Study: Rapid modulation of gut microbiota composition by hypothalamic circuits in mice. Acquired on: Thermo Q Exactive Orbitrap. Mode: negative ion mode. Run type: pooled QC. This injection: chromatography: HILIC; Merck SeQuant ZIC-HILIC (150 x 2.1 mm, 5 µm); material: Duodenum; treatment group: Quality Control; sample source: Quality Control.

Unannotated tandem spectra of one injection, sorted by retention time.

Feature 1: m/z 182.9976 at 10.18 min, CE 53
68.9959 100
80.9656 3
101.0255 3
112.9870 26

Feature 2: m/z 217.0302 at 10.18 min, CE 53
91.9707 20
91.9911 100
122.0602 20
182.9174 26

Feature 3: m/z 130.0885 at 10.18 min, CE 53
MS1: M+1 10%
91.9918 73
95.0330 36
130.0885 100

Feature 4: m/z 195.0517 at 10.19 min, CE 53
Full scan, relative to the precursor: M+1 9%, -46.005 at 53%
62.8199 54
66.6950 56
91.9892 100
106.4198 71
120.1854 66

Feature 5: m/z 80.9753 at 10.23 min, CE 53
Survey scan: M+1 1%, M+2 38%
76.5629 100

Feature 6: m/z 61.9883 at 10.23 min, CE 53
61.9883 100

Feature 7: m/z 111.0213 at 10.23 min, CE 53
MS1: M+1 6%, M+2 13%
51.7826 6
52.6259 9
65.8008 7
67.5052 8
78.9595 7
79.5545 8
91.9918 14
111.0215 100

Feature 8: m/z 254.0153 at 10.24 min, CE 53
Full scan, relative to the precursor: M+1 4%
61.9883 100
66.2570 5
74.4585 7
91.9918 12
100.1685 5
171.2143 5

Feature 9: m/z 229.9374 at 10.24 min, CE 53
54.0315 10
68.9958 100
69.9994 35
91.9892 17
93.9153 11
97.9323 39
111.0205 14
114.9350 14
183.9931 15
218.2606 16

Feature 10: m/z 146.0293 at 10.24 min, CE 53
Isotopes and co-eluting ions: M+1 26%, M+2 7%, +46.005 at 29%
50.6437 78
51.6041 80
57.6297 80
57.6582 73
59.4570 78
61.4695 92
63.5820 80
72.8598 100
73.8089 90
78.0705 88

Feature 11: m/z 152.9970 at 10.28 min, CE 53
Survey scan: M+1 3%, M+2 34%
78.9595 100
91.9942 3
96.9707 3
152.9972 18

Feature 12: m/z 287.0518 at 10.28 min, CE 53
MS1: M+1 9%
68.0305 17
72.0981 18
75.9041 19
91.9908 31
111.0212 100
